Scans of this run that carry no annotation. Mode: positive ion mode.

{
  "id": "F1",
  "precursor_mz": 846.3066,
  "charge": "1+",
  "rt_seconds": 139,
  "peak_list": [[324.895, 51], [342.746, 5], [486.793, 75], [648.131, 7], [648.753, 20], [666.548, 8], [728.992, 10], [753.319, 8], [782.291, 4], [802.204, 2], [810.591, 7], [826.871, 4], [828.418, 100], [829.091, 18], [837.985, 4]]
}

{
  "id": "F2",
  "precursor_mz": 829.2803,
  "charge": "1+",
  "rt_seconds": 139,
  "peak_list": [[324.880, 6], [486.707, 8], [495.451, 5], [571.377, 6], [648.673, 14], [681.461, 10], [771.291, 12], [779.939, 37], [785.302, 16], [793.504, 70], [798.464, 5], [810.241, 10], [811.133, 100]]
}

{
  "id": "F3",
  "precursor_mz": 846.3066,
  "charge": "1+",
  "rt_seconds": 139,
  "peak_list": [[324.972, 11], [326.333, 4], [486.819, 23], [487.955, 88], [541.303, 52], [602.250, 5], [603.158, 49], [649.883, 12], [683.446, 32], [685.112, 14], [702.314, 27], [732.363, 13], [741.559, 50], [757.500, 3], [760.466, 8], [783.122, 32], [802.416, 48], [807.417, 4], [829.549, 100]]
}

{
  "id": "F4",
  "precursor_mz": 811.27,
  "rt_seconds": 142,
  "peak_list": [[583.409, 100], [631.500, 5], [637.388, 13], [711.821, 86], [742.416, 46]]
}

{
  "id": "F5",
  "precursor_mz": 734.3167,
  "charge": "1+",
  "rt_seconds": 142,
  "peak_list": [[211.042, 3], [258.193, 2], [267.292, 2], [342.192, 7], [387.118, 6], [451.332, 5], [468.184, 6], [486.485, 5], [489.057, 5], [498.348, 10], [500.375, 3], [597.259, 54], [615.247, 100], [635.123, 3], [648.296, 8], [667.271, 13], [680.311, 9], [698.404, 58], [716.195, 68], [717.427, 16]]
}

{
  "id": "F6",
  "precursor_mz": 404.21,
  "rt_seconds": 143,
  "peak_list": [[186.127, 5], [198.016, 4], [214.018, 5], [215.016, 15], [232.063, 100], [258.829, 2], [287.077, 19], [358.185, 5], [359.124, 8], [369.233, 3], [386.066, 27], [387.078, 32]]
}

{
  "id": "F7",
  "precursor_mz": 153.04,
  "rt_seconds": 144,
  "peak_list": [[110.020, 7], [111.936, 4], [124.933, 18], [134.956, 11], [135.868, 100]]
}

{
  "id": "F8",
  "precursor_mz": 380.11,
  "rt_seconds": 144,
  "peak_list": [[147.960, 3], [175.866, 11], [233.059, 100], [251.002, 40], [263.036, 2], [305.099, 18], [362.147, 5], [362.939, 2], [371.300, 2]]
}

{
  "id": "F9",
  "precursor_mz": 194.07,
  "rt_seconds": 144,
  "peak_list": [[84.044, 3], [87.893, 2], [97.986, 2], [99.948, 2], [125.130, 2], [134.946, 53], [147.833, 5], [149.101, 2], [150.009, 5], [151.066, 6], [152.071, 6], [152.850, 100], [158.136, 4], [159.098, 10], [165.027, 2], [165.965, 14], [170.857, 2], [175.038, 3], [176.084, 28], [177.111, 13], [179.107, 2]]
}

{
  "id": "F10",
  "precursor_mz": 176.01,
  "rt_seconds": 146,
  "peak_list": [[70.994, 8], [88.964, 2], [98.963, 3], [100.026, 4], [114.989, 4], [115.954, 5], [116.898, 4], [117.920, 24], [130.054, 25], [130.988, 6], [132.041, 6], [133.009, 7], [134.141, 11], [134.960, 72], [140.068, 5], [141.061, 13], [148.140, 7], [155.100, 12], [157.947, 100], [158.944, 50], [164.000, 10], [166.937, 20], [173.169, 4]]
}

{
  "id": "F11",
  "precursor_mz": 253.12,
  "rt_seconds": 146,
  "peak_list": [[120.035, 25], [181.981, 100], [197.183, 7], [207.026, 20], [210.872, 3], [217.093, 4], [235.039, 22], [236.018, 4]]
}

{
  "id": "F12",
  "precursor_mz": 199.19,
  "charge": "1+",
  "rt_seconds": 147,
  "peak_list": [[68.968, 11], [69.986, 9], [72.087, 3], [74.020, 4], [80.889, 13], [81.944, 7], [83.071, 9], [83.962, 16], [85.978, 5], [93.016, 7], [93.928, 5], [94.990, 5], [95.998, 12], [97.044, 16], [98.043, 22], [100.006, 6], [106.926, 5], [107.965, 11], [110.084, 4], [110.960, 18], [115.103, 3], [121.155, 8], [122.039, 15], [126.071, 5], [129.172, 4], [139.020, 4], [140.051, 6], [149.184, 4], [153.034, 5], [157.042, 9], [157.964, 100], [163.042, 8], [164.163, 5], [171.076, 4], [181.037, 46], [182.154, 11]]
}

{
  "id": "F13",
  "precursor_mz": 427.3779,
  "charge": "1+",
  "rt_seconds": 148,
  "peak_list": [[128.929, 27], [140.881, 3], [155.840, 3], [226.008, 11], [244.050, 4], [251.163, 5], [261.317, 3], [269.101, 100], [280.138, 4], [287.124, 56], [311.178, 3], [315.062, 6], [316.055, 4], [329.169, 5], [338.114, 3], [339.113, 4], [380.795, 5], [383.026, 8], [388.958, 2], [391.906, 2], [395.837, 3], [407.470, 4], [408.421, 6], [408.989, 4]]
}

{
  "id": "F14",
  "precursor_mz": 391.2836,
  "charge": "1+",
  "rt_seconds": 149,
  "peak_list": [[148.909, 100], [149.874, 46], [166.997, 17], [168.038, 8], [260.882, 4], [279.061, 24], [280.039, 29], [322.856, 3], [347.235, 4], [364.091, 6], [374.105, 3], [375.081, 3]]
}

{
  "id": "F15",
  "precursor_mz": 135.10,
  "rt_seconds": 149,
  "peak_list": [[72.944, 6], [88.912, 9], [98.933, 39], [106.855, 14], [113.946, 3], [116.971, 100]]
}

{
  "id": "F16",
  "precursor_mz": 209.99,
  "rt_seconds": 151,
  "peak_list": [[78.969, 2], [94.944, 3], [112.935, 7], [116.949, 3], [120.014, 7], [123.140, 6], [126.141, 5], [126.920, 3], [127.875, 3], [139.048, 8], [146.030, 2], [146.906, 5], [149.900, 6], [151.182, 22], [152.005, 10], [153.037, 4], [153.994, 33], [156.956, 4], [163.066, 6], [164.141, 9], [168.817, 100], [173.937, 25], [175.096, 11], [180.901, 7], [182.124, 10], [183.047, 14], [191.161, 10], [192.110, 39], [193.089, 59], [193.997, 18], [195.022, 8], [197.894, 13]]
}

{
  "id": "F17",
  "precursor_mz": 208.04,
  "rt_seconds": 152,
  "peak_list": [[119.042, 2], [120.042, 3], [133.151, 4], [134.122, 5], [136.115, 5], [149.059, 29], [149.966, 12], [152.002, 14], [163.896, 10], [165.990, 8], [166.925, 100], [174.959, 3], [180.118, 3], [181.030, 8], [184.822, 28], [187.112, 6], [189.905, 45], [191.148, 39], [192.865, 5]]
}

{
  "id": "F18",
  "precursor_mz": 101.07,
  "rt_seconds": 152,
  "peak_list": [[55.085, 3], [55.966, 2], [58.939, 42], [59.911, 100], [72.947, 18], [73.975, 17], [82.911, 61], [83.963, 5], [97.921, 2]]
}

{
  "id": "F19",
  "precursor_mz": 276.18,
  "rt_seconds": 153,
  "peak_list": [[105.087, 19], [129.869, 4], [142.975, 5], [147.133, 6], [159.146, 17], [163.000, 3], [172.123, 9], [191.167, 3], [200.194, 27], [201.061, 100], [204.222, 5], [205.943, 6], [215.988, 21], [216.989, 11], [223.050, 6], [230.128, 27], [232.167, 2], [234.752, 57], [235.298, 26], [240.275, 6], [241.104, 21], [244.168, 53], [258.124, 74], [258.852, 86], [267.704, 6]]
}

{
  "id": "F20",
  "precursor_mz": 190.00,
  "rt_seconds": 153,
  "peak_list": [[83.031, 2], [85.023, 8], [95.069, 6], [101.081, 15], [107.924, 6], [111.116, 2], [116.869, 6], [134.061, 7], [144.001, 5], [145.042, 16], [146.156, 26], [146.962, 3], [147.995, 48], [148.925, 100], [151.956, 4], [157.871, 5], [162.148, 26], [170.948, 35], [173.011, 86], [181.173, 9]]
}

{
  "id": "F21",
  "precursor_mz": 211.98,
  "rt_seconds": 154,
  "peak_list": [[94.008, 11], [119.007, 5], [123.053, 3], [152.066, 6], [164.980, 6], [167.055, 8], [170.077, 100], [171.017, 12], [173.924, 4], [175.794, 10], [179.949, 2], [184.049, 4], [192.981, 13], [194.089, 36], [195.070, 37], [203.099, 3]]
}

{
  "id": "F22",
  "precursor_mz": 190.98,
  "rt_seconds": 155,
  "peak_list": [[121.081, 2], [144.853, 2], [145.963, 2], [149.011, 4], [149.870, 100], [163.066, 2], [167.990, 11], [172.059, 4], [172.965, 16], [173.978, 4]]
}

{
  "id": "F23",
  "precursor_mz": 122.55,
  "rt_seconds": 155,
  "peak_list": [[75.952, 3], [80.995, 53], [85.083, 3], [88.008, 11], [90.910, 22], [94.887, 59], [95.872, 6], [103.901, 100], [104.876, 26]]
}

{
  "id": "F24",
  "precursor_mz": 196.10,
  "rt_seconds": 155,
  "peak_list": [[58.004, 2], [78.950, 3], [81.058, 7], [83.936, 3], [95.095, 6], [97.933, 4], [109.121, 4], [112.033, 4], [119.000, 8], [120.117, 2], [133.044, 8], [134.057, 3], [135.948, 7], [136.890, 3], [138.926, 3], [148.956, 11], [149.970, 21], [151.087, 7], [152.032, 7], [154.044, 5], [154.814, 100], [157.952, 3], [160.947, 30], [167.982, 12], [174.821, 4], [177.980, 18], [178.868, 30]]
}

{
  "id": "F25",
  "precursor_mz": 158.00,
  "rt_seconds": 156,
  "peak_list": [[75.965, 3], [97.947, 4], [102.076, 37], [106.881, 100], [113.920, 6], [115.113, 3], [115.955, 5], [129.866, 2], [139.162, 2], [140.068, 15], [141.025, 7]]
}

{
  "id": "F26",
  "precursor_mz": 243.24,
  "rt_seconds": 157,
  "peak_list": [[101.064, 2], [128.983, 2], [131.875, 2], [137.180, 6], [140.919, 4], [143.151, 5], [161.184, 6], [162.833, 3], [171.052, 4], [182.211, 2], [193.183, 6], [197.226, 5], [198.089, 100], [200.864, 6], [201.874, 18], [206.803, 17], [214.123, 2], [220.036, 2], [225.083, 46]]
}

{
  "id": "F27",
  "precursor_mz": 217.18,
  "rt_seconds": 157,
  "peak_list": [[73.005, 20], [110.914, 13], [123.116, 4], [126.914, 13], [136.985, 3], [138.830, 3], [148.079, 4], [155.128, 65], [157.125, 2], [160.804, 5], [171.043, 25], [172.058, 10], [173.107, 64], [175.090, 15], [175.817, 48], [181.001, 9], [184.204, 2], [185.124, 5], [189.147, 4], [196.097, 5], [199.031, 100], [200.088, 18]]
}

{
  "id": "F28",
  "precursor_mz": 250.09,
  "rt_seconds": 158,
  "peak_list": [[74.015, 5], [102.937, 12], [119.967, 100], [129.989, 16], [157.983, 15], [160.066, 3], [175.962, 5], [204.190, 3], [208.952, 7], [232.058, 38]]
}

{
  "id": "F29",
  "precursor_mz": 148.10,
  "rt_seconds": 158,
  "peak_list": [[71.955, 10], [85.998, 14], [96.948, 4], [102.061, 11], [103.934, 11], [105.891, 6], [119.940, 5], [120.935, 4], [126.833, 4], [129.934, 100], [130.967, 23]]
}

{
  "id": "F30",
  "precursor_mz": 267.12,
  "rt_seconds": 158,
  "peak_list": [[99.873, 3], [105.903, 4], [106.962, 6], [123.077, 3], [128.097, 6], [135.150, 2], [153.151, 4], [157.134, 2], [159.091, 9], [161.182, 4], [178.825, 4], [183.110, 3], [185.204, 31], [186.919, 8], [188.798, 2], [199.035, 3], [203.219, 6], [207.221, 6], [209.147, 4], [211.064, 19], [221.059, 57], [224.909, 5], [225.957, 46], [231.120, 12], [238.930, 10], [242.959, 4], [243.927, 15], [249.096, 100], [250.096, 31], [252.117, 3], [267.116, 2]]
}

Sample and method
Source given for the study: sea water
Mass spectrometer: TSQ Vantage (Thermo Scientific)
Method: reverse phase LC, TSQ Vantage SRM, ESI
Material: surface seawater
Setting: coastal bay, surface water
Data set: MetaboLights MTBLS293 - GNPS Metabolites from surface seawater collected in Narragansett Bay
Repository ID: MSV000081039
